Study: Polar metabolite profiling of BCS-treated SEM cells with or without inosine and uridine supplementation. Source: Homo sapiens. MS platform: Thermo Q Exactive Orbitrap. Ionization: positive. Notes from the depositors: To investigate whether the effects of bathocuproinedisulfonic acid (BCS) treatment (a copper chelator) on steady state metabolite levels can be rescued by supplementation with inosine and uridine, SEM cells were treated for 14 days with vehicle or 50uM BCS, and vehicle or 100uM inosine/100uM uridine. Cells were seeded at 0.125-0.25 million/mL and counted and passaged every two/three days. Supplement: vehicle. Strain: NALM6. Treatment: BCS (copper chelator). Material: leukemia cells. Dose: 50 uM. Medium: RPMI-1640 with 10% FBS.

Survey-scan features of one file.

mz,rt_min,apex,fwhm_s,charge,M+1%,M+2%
201.052,4.71,1.2e5,6,-,-,-
146.081,4.71,1.1e5,7,-,-,-
174.128,4.71,9.4e4,33,-,-,-
398.010,4.71,8.8e4,23,-,-,-
138.116,4.73,1.1e6,17,-,-,-
162.076,4.73,6.7e5,16,-,-,-
231.097,4.73,5.8e5,28,-,-,-
130.086,4.73,3.2e5,25,-,-,-
146.980,4.73,3.1e5,28,-,-,-
535.092,4.73,3.0e5,41,-,-,-
91.107,4.73,2.8e5,14,-,-,-
71.939,4.73,2.4e5,6,-,-,-
206.066,4.73,2.0e5,41,-,-,-
138.122,4.73,1.6e5,43,-,-,-
190.107,4.73,1.6e5,37,-,-,-
174.076,4.73,1.6e5,90,-,-,-
621.439,4.73,1.3e5,28,-,-,-
80.049,4.73,1.3e5,11,-,-,-
184.060,4.73,1.2e5,24,-,-,-
217.118,4.73,1.1e5,11,-,-,-
577.414,4.73,1.1e5,14,-,-,-
184.133,4.73,9.8e4,24,-,-,-
301.048,4.75,5.9e5,15,-,-,-
414.029,4.75,3.1e5,13,-,-,-
228.098,4.75,3.1e5,7,-,-,-
287.087,4.75,2.2e5,17,-,-,-
108.044,4.75,2.1e5,10,-,-,-
219.057,4.75,1.8e5,63,-,-,-
189.087,4.75,1.7e5,29,-,-,-
305.268,4.75,1.3e5,33,-,-,-
123.080,4.75,8.3e4,15,-,-,-
216.098,4.77,1.0e6,16,1,16,-
133.032,4.77,9.8e5,5,-,-,-
235.092,4.77,7.3e5,18,-,-,-
132.109,4.77,2.8e5,8,-,-,-
521.083,4.77,2.7e5,21,-,-,-
477.950,4.77,2.3e5,55,-,-,-
351.010,4.77,2.0e5,44,-,-,-
252.119,4.77,1.9e5,20,-,-,-
459.070,4.77,1.8e5,17,-,-,-
198.087,4.77,1.4e5,66,-,-,-
90.547,4.77,1.4e5,14,-,-,-
347.097,4.77,1.4e5,6,-,-,-
194.085,4.77,1.3e5,14,-,-,-
420.318,4.77,1.2e5,43,-,-,-
517.422,4.77,1.1e5,10,-,-,-
128.107,4.77,9.4e4,24,-,-,-
304.299,4.77,9.0e4,12,-,-,-
818.928,4.77,8.7e4,18,-,-,-
560.045,4.79,7.2e5,15,1,25,19
103.050,4.79,5.3e5,17,-,-,-
283.038,4.79,4.5e5,25,-,-,-
118.053,4.79,3.7e5,14,-,-,-
168.011,4.79,2.8e5,66,-,-,-
132.062,4.79,2.6e5,24,-,-,-
132.143,4.79,2.2e5,33,-,-,-
534.400,4.79,2.2e5,9,-,-,-
384.295,4.79,1.6e5,86,-,-,-
432.279,4.79,1.4e5,26,-,-,-
152.071,4.79,1.4e5,23,-,-,-
837.616,4.79,1.2e5,54,-,-,-
113.071,4.79,1.2e5,30,-,-,-
774.633,4.79,1.1e5,67,-,-,-
751.543,4.79,1.1e5,9,-,-,-
772.618,4.79,1.1e5,54,-,-,-
381.170,4.79,9.9e4,14,-,-,-
701.557,4.79,7.7e4,9,-,-,-
219.097,4.81,6.6e5,69,-,-,-
364.989,4.81,5.1e5,50,-,-,-
118.083,4.81,4.6e5,10,-,-,-
366.186,4.81,4.6e5,12,-,-,-
132.098,4.81,4.3e5,20,-,-,-
289.072,4.81,2.6e5,16,-,-,-
394.170,4.81,1.4e5,14,-,-,-
176.139,4.81,1.3e5,12,-,-,-
132.111,4.81,1.3e5,9,-,-,-
294.115,4.81,1.2e5,58,-,-,-
203.062,4.81,1.2e5,54,-,-,-
353.324,4.81,1.1e5,52,-,-,-
87.623,4.81,1.1e5,70,-,-,-
213.160,4.81,8.9e4,15,-,-,-
253.082,4.81,8.6e4,8,-,-,-
395.995,4.83,1.4e5,30,-,-,-
225.087,4.83,1.4e5,25,-,-,-
151.096,4.83,1.4e5,45,-,-,-
567.063,4.83,1.2e5,20,-,-,-
144.102,4.83,1.1e5,8,-,-,-
522.087,4.83,9.7e4,10,-,-,-
838.627,4.85,1.4e5,45,-,-,-
209.154,4.85,1.4e5,76,-,-,-
770.601,4.85,1.4e5,23,-,-,-
380.984,4.85,1.2e5,44,-,-,-
814.686,4.85,1.1e5,43,-,-,-
129.066,4.85,1.1e5,16,-,-,-
433.331,4.85,1.0e5,7,-,-,-
815.696,4.85,1.0e5,16,-,-,-
370.331,4.85,8.9e4,13,-,-,-
422.337,4.87,1.8e5,68,-,-,-
158.045,4.87,1.7e5,24,-,-,-
87.399,4.87,1.3e5,16,-,-,-
702.538,4.87,1.2e5,39,-,-,-
158.118,4.87,7.8e4,10,-,-,-
246.069,4.89,2.1e5,15,-,-,-
217.082,4.89,1.7e5,26,-,-,-
128.065,4.89,1.2e5,14,-,-,-
154.050,4.89,1.1e5,15,-,-,-
179.064,4.89,1.0e5,15,-,-,-
244.154,4.89,9.4e4,9,-,-,-
380.336,4.89,9.2e4,9,-,-,-
772.582,4.91,3.6e5,23,-,-,-
192.138,4.91,2.4e5,56,-,-,-
131.081,4.91,2.0e5,43,-,-,-
367.005,4.91,1.7e5,66,-,-,-
247.088,4.91,1.7e5,59,-,-,-
84.620,4.91,1.6e5,28,-,-,-
151.056,4.91,1.4e5,23,-,-,-
144.175,4.91,1.3e5,9,-,-,-
447.347,4.91,1.2e5,25,-,-,-
832.584,4.91,1.1e5,6,-,-,-
112.050,4.91,1.1e5,7,-,-,-
123.092,4.92,2.5e5,16,-,-,-
350.326,4.92,1.7e5,44,-,-,-
202.107,4.92,1.2e5,10,-,-,-
72.050,4.92,1.1e5,70,-,-,-
149.064,4.92,1.1e5,15,-,-,-
264.079,4.94,4.2e5,24,-,-,-
164.092,4.94,2.1e5,28,-,-,-
322.295,4.94,1.6e5,47,-,-,-
166.053,4.94,1.5e5,24,-,-,-
681.482,4.94,1.3e5,23,-,-,-
745.592,4.94,1.3e5,68,-,-,-
424.363,4.94,1.2e5,10,-,-,-
797.586,4.94,1.1e5,22,-,-,-
126.101,4.94,1.1e5,29,-,-,-
752.514,4.94,9.7e4,21,-,-,-
813.682,4.96,2.1e5,63,-,-,-
151.058,4.96,1.9e5,24,-,-,-
200.165,4.96,1.8e5,40,-,-,-
188.128,4.96,1.2e5,45,-,-,-
269.211,4.96,1.1e5,28,-,-,-
155.045,4.96,1.0e5,23,-,-,-
445.177,4.96,9.4e4,9,-,-,-
134.035,4.98,6.6e5,24,-,-,-
170.117,4.98,4.0e5,30,-,-,-
118.065,4.98,2.7e5,26,-,-,-
155.075,4.98,1.8e5,18,-,-,-
736.575,4.98,1.7e5,47,-,-,-
164.055,4.98,1.2e5,21,-,-,-
720.551,4.98,1.1e5,37,-,-,-
751.544,4.98,7.6e4,14,-,-,-
156.066,5.00,2.5e5,37,-,-,-
156.067,5.00,2.2e5,24,-,-,-
144.065,5.00,2.0e5,35,-,-,-
106.049,5.00,1.4e5,17,-,-,-
130.061,5.00,1.4e5,65,-,-,-
157.078,5.00,1.3e5,14,-,-,-
748.615,5.00,1.2e5,7,-,-,-
128.101,5.00,1.1e5,40,-,-,-
174.128,5.00,1.0e5,8,-,-,-
502.244,5.00,1.0e5,51,-,-,-
798.597,5.00,9.0e4,9,-,-,-
445.946,5.00,8.4e4,14,-,-,-
158.068,5.02,1.1e6,24,-,-,-
175.071,5.02,7.8e5,17,-,-,-
135.027,5.02,5.4e5,21,-,-,-
137.045,5.02,4.7e5,20,-,-,-
172.141,5.02,1.6e5,127,-,-,-
107.065,5.02,1.5e5,26,-,-,-
90.547,5.02,1.4e5,15,-,-,-
794.567,5.02,1.2e5,18,-,-,-
391.161,5.02,1.0e5,8,-,-,-
175.148,5.02,9.9e4,10,-,-,-
182.190,5.02,9.6e4,8,-,-,-
326.253,5.02,8.8e4,8,-,-,-
155.069,5.04,1.1e6,24,-,-,-
129.105,5.04,1.1e6,43,-,-,-
438.378,5.04,2.8e5,160,-,-,-
132.081,5.04,1.8e5,26,-,-,-
398.010,5.04,1.2e5,35,-,-,-
379.972,5.04,1.1e5,7,-,-,-
134.031,5.04,1.1e5,13,-,-,-
368.315,5.04,1.0e5,16,-,-,-
216.134,5.06,1.0e6,25,-,-,-
159.092,5.06,2.7e5,24,-,-,-
720.587,5.06,1.5e5,48,-,-,-
468.389,5.06,1.3e5,62,-,-,-
152.047,5.06,1.1e5,10,-,-,-
577.413,5.06,1.1e5,54,-,-,-
174.112,5.06,1.1e5,18,-,-,-
290.240,5.06,1.1e5,10,-,-,-
150.010,5.06,1.0e5,16,-,-,-
105.056,5.06,1.0e5,15,-,-,-
235.081,5.06,9.1e4,10,-,-,-
537.192,5.06,9.1e4,38,-,-,-
199.107,5.08,1.1e6,25,-,-,-
98.071,5.08,7.1e5,9,-,-,-
146.060,5.08,3.2e5,23,-,-,-
150.065,5.08,1.8e5,22,-,-,-
163.071,5.08,1.5e5,20,-,-,-
370.135,5.08,1.1e5,14,-,-,-
121.084,5.08,1.0e5,38,-,-,-
191.143,5.08,9.8e4,9,-,-,-
113.071,5.08,8.5e4,21,-,-,-
170.060,5.08,8.1e4,6,-,-,-
319.066,5.08,7.7e4,14,-,-,-
140.044,5.10,4.2e5,22,-,-,-
204.134,5.10,2.7e5,24,-,-,-
81.045,5.10,2.1e5,7,-,-,-
127.073,5.10,2.0e5,21,-,-,-
123.080,5.10,1.9e5,17,-,-,-
173.056,5.10,1.8e5,31,-,-,-
101.071,5.10,1.4e5,40,-,-,-
140.082,5.10,1.3e5,13,-,-,-
172.067,5.10,1.3e5,23,-,-,-
546.030,5.10,9.0e4,13,-,-,-
270.315,5.12,2.6e5,47,-,-,-
144.081,5.12,2.4e5,18,-,-,-
157.071,5.12,2.1e5,21,-,-,-
119.085,5.12,1.2e5,5,-,-,-
232.154,5.12,1.2e5,20,-,-,-
128.107,5.12,1.0e5,24,-,-,-
815.696,5.12,1.0e5,28,-,-,-
290.058,5.12,8.2e4,7,-,-,-
204.087,5.14,6.9e5,65,-,-,-
370.279,5.14,7.5e4,15,-,-,-
216.087,5.15,1.5e5,69,-,-,-
198.104,5.15,1.2e5,24,-,-,-
461.207,5.15,1.1e5,59,-,-,-
370.331,5.15,1.0e5,13,-,-,-
156.102,5.15,9.9e4,8,-,-,-
157.170,5.17,2.3e5,44,-,-,-
86.060,5.17,1.6e5,53,-,-,-
90.547,5.17,1.4e5,13,-,-,-
506.257,5.17,1.4e5,83,-,-,-
424.363,5.17,1.3e5,58,-,-,-
681.482,5.17,1.1e5,29,-,-,-
412.389,5.17,1.1e5,17,-,-,-
396.199,5.17,8.4e4,10,-,-,-
136.039,5.19,1.5e5,119,-,-,-
120.070,5.19,1.2e5,9,-,-,-
260.076,5.19,1.0e5,10,-,-,-
256.227,5.19,8.6e4,13,-,-,-
90.108,5.19,8.3e4,9,-,-,-
203.175,5.21,1.6e5,24,-,-,-
84.620,5.21,1.2e5,43,-,-,-
449.969,5.21,8.3e4,10,-,-,-
811.666,5.21,7.3e4,20,-,-,-
203.139,5.23,5.3e5,24,-,-,-
314.146,5.23,1.2e5,80,-,-,-
126.055,5.23,1.0e5,47,-,-,-
139.050,5.23,9.5e4,46,-,-,-
658.509,5.23,8.4e4,10,-,-,-
227.102,5.25,1.1e5,16,-,-,-
404.309,5.25,7.6e4,12,-,-,-
400.305,5.27,1.4e5,86,-,-,-
120.069,5.27,1.3e5,25,-,-,-
414.042,5.27,1.0e5,7,-,-,-
305.268,5.27,9.0e4,47,-,-,-
152.070,5.27,8.3e4,13,-,-,-
328.109,5.29,1.2e5,56,-,-,-
368.425,5.29,9.3e4,20,-,-,-
267.083,5.29,8.4e4,24,-,-,-
414.029,5.31,1.8e5,16,-,-,-
120.061,5.31,1.5e5,17,-,-,-
445.177,5.31,9.9e4,23,-,-,-
496.938,5.31,8.3e4,7,-,-,-
215.139,5.31,7.2e4,23,-,-,-
248.093,5.31,7.2e4,8,-,-,-
160.060,5.33,1.4e5,39,-,-,-
748.616,5.33,8.1e4,12,-,-,-
134.081,5.35,2.6e5,27,-,-,-
498.027,5.35,1.4e5,31,-,-,-
250.109,5.35,1.2e5,10,-,-,-
290.058,5.35,9.1e4,10,-,-,-
237.196,5.37,3.5e5,58,-,-,-
144.138,5.37,2.1e5,61,-,-,-
305.102,5.37,1.9e5,17,-,-,-
217.071,5.37,1.2e5,38,-,-,-
548.504,5.37,1.2e5,59,-,-,-
150.112,5.37,1.1e5,38,-,-,-
180.175,5.37,7.9e4,10,-,-,-
202.107,5.37,7.3e4,7,-,-,-
516.038,5.39,1.1e6,38,1,22,10
306.098,5.39,7.9e5,16,-,-,-
150.027,5.39,1.9e5,117,-,-,-
113.023,5.39,1.2e5,38,-,-,-
371.315,5.39,1.1e5,17,-,-,-
396.199,5.39,1.0e5,47,-,-,-
130.164,5.39,9.0e4,5,-,-,-
368.315,5.39,8.9e4,15,-,-,-
702.538,5.39,8.0e4,12,-,-,-
403.118,5.39,7.9e4,23,-,-,-
144.175,5.40,1.7e5,28,-,-,-
129.102,5.42,5.0e5,33,-,-,-
318.129,5.42,1.1e5,22,-,-,-
388.254,5.42,9.5e4,23,-,-,-
390.119,5.42,8.6e4,30,-,-,-
212.055,5.42,8.0e4,9,-,-,-
277.200,5.42,7.8e4,16,-,-,-
141.066,5.44,5.7e5,22,-,-,-
120.030,5.44,1.2e5,15,-,-,-
85.028,5.44,1.2e5,27,-,-,-
235.081,5.44,1.2e5,17,-,-,-
142.050,5.44,1.1e5,32,-,-,-
214.071,5.46,2.7e5,37,-,-,-
483.183,5.46,1.9e5,22,-,-,-
288.088,5.46,1.7e5,16,-,-,-
550.006,5.46,1.4e5,25,-,-,-
120.062,5.46,1.3e5,8,-,-,-
368.264,5.46,1.1e5,46,-,-,-
214.091,5.46,1.1e5,73,-,-,-
103.039,5.46,1.1e5,38,-,-,-
307.102,5.46,9.1e4,13,-,-,-
155.045,5.46,8.7e4,5,-,-,-
84.044,5.48,8.9e5,39,-,-,-
232.081,5.48,4.7e5,40,-,-,-
159.076,5.48,3.6e5,23,-,-,-
158.118,5.48,2.2e5,28,-,-,-
452.929,5.48,1.0e5,22,-,-,-
230.066,5.48,9.1e4,37,-,-,-
362.157,5.48,7.8e4,9,-,-,-
95.060,5.48,7.7e4,13,-,-,-
302.244,5.48,7.3e4,9,-,-,-
138.076,5.50,7.3e5,30,-,-,-
72.044,5.50,6.1e5,38,-,-,-
119.081,5.50,4.5e5,32,-,-,-
290.268,5.50,1.3e5,62,-,-,-
217.082,5.50,1.3e5,29,-,-,-
121.062,5.50,9.9e4,29,-,-,-
240.152,5.50,8.6e4,16,-,-,-
770.600,5.50,7.9e4,8,-,-,-
74.024,5.50,7.2e4,9,-,-,-
846.903,5.52,8.6e4,13,-,-,-
248.076,5.52,6.9e4,22,-,-,-
548.010,5.54,8.3e5,28,1,24,-
104.071,5.54,6.2e5,23,-,-,-
466.907,5.54,1.8e5,38,-,-,-
319.081,5.54,9.1e4,24,-,-,-
382.134,5.54,8.9e4,23,-,-,-
280.162,5.54,7.4e4,9,-,-,-
83.060,5.56,8.6e5,217,-,-,-
450.933,5.56,7.4e5,53,1,20,-
90.055,5.56,4.9e5,31,-,-,-
74.060,5.56,3.0e5,37,-,-,-
120.061,5.56,1.8e5,21,-,-,-
164.055,5.56,1.2e5,14,-,-,-
496.938,5.56,8.1e4,8,-,-,-
202.107,5.56,7.6e4,20,-,-,-
148.097,5.58,6.5e5,24,-,-,-
294.081,5.58,6.2e5,9,-,-,-
276.071,5.58,6.2e5,9,-,-,-
275.087,5.58,3.5e5,20,-,-,-
205.118,5.58,3.4e5,37,-,-,-
191.103,5.58,2.6e5,27,-,-,-
428.083,5.58,2.2e5,6,-,-,-
240.050,5.58,2.2e5,9,-,-,-
215.066,5.58,1.9e5,22,-,-,-
161.092,5.58,1.8e5,17,-,-,-
258.061,5.58,1.7e5,18,-,-,-
90.547,5.58,1.5e5,23,-,-,-
338.089,5.58,1.3e5,20,-,-,-
171.076,5.58,1.3e5,38,-,-,-
512.416,5.58,9.9e4,31,-,-,-
302.067,5.58,9.2e4,15,-,-,-
217.118,5.58,8.3e4,20,-,-,-
194.085,5.58,8.0e4,10,-,-,-
780.586,5.58,7.4e4,9,-,-,-
237.169,5.58,7.3e4,9,-,-,-
130.086,5.60,7.4e5,23,-,-,-
156.029,5.60,2.7e5,27,-,-,-
410.073,5.60,2.7e5,6,-,-,-
155.154,5.60,2.1e5,14,-,-,-
120.070,5.60,1.7e5,25,-,-,-
233.065,5.60,1.6e5,27,-,-,-
142.123,5.60,1.4e5,69,-,-,-
194.118,5.60,1.4e5,77,-,-,-
103.052,5.60,1.3e5,21,-,-,-
213.160,5.60,1.0e5,61,-,-,-
420.319,5.60,1.0e5,33,-,-,-
175.148,5.60,9.0e4,25,-,-,-
196.060,5.60,6.6e4,6,-,-,-
179.126,5.62,3.7e5,31,-,-,-
320.078,5.62,3.3e5,42,-,-,-
102.027,5.62,1.7e5,30,-,-,-
211.180,5.62,9.4e4,22,-,-,-
138.091,5.62,7.7e4,8,-,-,-
293.195,5.62,7.0e4,16,-,-,-
120.061,5.64,1.3e5,8,-,-,-
537.192,5.64,8.7e4,13,-,-,-
175.043,5.64,8.1e4,18,-,-,-
146.081,5.64,7.5e4,20,-,-,-
152.057,5.65,8.2e5,17,-,-,-
210.061,5.65,4.0e5,25,-,-,-
146.045,5.65,3.2e5,21,-,-,-
432.280,5.65,8.2e4,28,-,-,-
102.058,5.67,2.0e5,8,-,-,-
191.066,5.67,1.0e5,31,-,-,-
309.127,5.67,9.2e4,24,-,-,-
182.190,5.69,4.4e5,21,1,15,-
185.165,5.69,2.5e5,18,-,-,-
